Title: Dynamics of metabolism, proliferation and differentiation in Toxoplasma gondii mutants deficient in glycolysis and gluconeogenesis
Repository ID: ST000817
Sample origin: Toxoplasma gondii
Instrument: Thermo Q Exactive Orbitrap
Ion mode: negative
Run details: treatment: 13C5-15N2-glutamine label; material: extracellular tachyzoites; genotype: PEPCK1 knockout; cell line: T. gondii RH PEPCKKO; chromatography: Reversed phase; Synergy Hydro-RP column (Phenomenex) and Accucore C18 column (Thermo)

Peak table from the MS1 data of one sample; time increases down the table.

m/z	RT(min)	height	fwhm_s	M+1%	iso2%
149.023	12.84	1.5e5	344	-	-
411.090	12.84	1.1e5	6	-	-
237.061	12.84	1.0e5	27	-	-
125.060	12.84	9.2e4	29	-	-
247.082	12.84	8.0e4	3	-	-
553.093	12.84	7.1e4	5	-	-
621.080	12.84	6.5e4	5	-	-
160.069	12.84	6.4e4	3	-	-
421.119	12.84	2.2e5	5	-	-
279.160	12.84	1.9e5	4	-	-
161.045	12.84	1.8e5	17	-	-
231.087	12.84	1.6e5	19	-	-
481.093	12.84	1.5e5	5	-	-
112.998	12.84	1.2e5	3	-	-
130.050	12.84	9.6e4	1	-	-
367.108	12.84	9.5e4	1	-	-
177.018	12.84	9.3e4	2	-	-
139.003	12.84	8.4e4	28	-	-
415.102	12.84	8.3e4	3	-	-
429.040	12.84	8.1e4	3	-	-
451.059	12.84	7.9e4	4	-	-
431.156	12.84	7.5e4	3	-	-
205.071	12.84	6.9e4	2	-	-
153.091	12.84	6.2e4	11	-	-
216.087	12.84	6.2e4	2	-	-
119.034	12.84	6.1e4	3	-	-
137.060	12.84	6.0e4	16	-	-
327.160	12.85	3.4e5	5	-	-
420.126	12.85	1.6e5	5	-	-
497.065	12.85	1.4e5	6	-	-
181.050	12.85	1.4e5	272	-	-
519.047	12.85	9.1e4	6	-	-
378.141	12.85	7.7e4	3	-	-
203.092	12.85	6.0e4	3	-	-
356.172	12.85	1.9e5	5	-	-
241.144	12.85	1.3e5	15	-	-
445.125	12.85	1.1e5	4	-	-
114.989	12.85	7.1e4	3	-	-
413.105	12.86	1.5e5	5	-	-
549.081	12.86	1.1e5	6	-	-
667.300	12.86	8.5e4	2	-	-
677.328	12.86	3.1e5	4	45	-
487.110	12.86	2.6e5	5	28	30
461.088	12.86	2.6e5	4	43	-
400.174	12.86	2.6e5	5	-	-
383.146	12.86	2.4e5	5	15	-
413.125	12.86	2.2e5	5	-	-
739.299	12.86	1.7e5	3	42	-
340.185	12.86	1.5e5	4	-	-
357.147	12.86	1.5e5	5	-	-
379.195	12.86	1.4e5	2	-	-
441.106	12.86	1.3e5	5	-	-
627.097	12.86	1.2e5	5	-	-
328.164	12.86	8.2e4	4	-	-
391.154	12.86	7.5e4	4	-	-
483.090	12.86	7.4e4	3	-	-
523.059	12.86	6.9e4	5	-	-
671.312	12.86	2.3e5	3	33	-
611.348	12.86	1.3e5	3	-	-
257.140	12.86	7.1e4	7	-	-
499.063	12.86	6.9e4	5	-	-
487.037	12.86	6.9e4	2	-	-
377.137	12.87	3.1e5	5	-	-
383.072	12.87	3.1e5	5	-	-
419.049	12.87	2.7e5	4	25	52
559.109	12.87	2.5e5	6	-	-
204.956	12.87	2.2e5	405	-	-
235.134	12.87	1.8e5	4	-	-
409.094	12.87	1.8e5	5	-	-
529.076	12.87	1.7e5	5	-	-
565.126	12.87	1.4e5	5	-	-
385.069	12.87	1.3e5	3	-	-
391.143	12.87	7.5e4	4	-	-
807.287	12.87	7.2e4	2	-	-
428.070	12.87	7.2e4	3	-	-
243.087	12.87	6.4e4	4	-	-
407.156	12.87	2.3e5	5	37	-
439.106	12.87	2.2e5	4	15	-
735.221	12.87	1.8e5	198	-	-
507.094	12.87	1.8e5	6	-	-
475.144	12.87	1.4e5	5	-	-
192.115	12.87	8.6e4	3	-	-
745.316	12.87	8.4e4	3	-	-
433.128	12.87	8.2e4	3	-	-
401.178	12.87	7.5e4	3	-	-
555.097	12.87	7.3e4	5	-	-
468.162	12.87	6.9e4	2	-	-
509.094	12.87	6.7e4	2	-	-
391.075	12.87	6.7e4	2	-	-
289.129	12.88	7.3e4	4	-	-
211.061	12.88	7.3e4	2	-	-
281.121	12.88	6.9e4	2	-	-
323.133	12.88	2.4e5	6	-	-
153.055	12.88	1.4e5	29	-	-
199.133	12.88	1.4e5	1	-	-
215.092	12.88	1.3e5	18	-	-
287.223	12.88	1.2e5	3	-	-
255.160	12.88	6.3e4	6	-	-
379.157	12.89	2.0e5	5	-	-
301.108	12.89	1.1e5	4	-	-
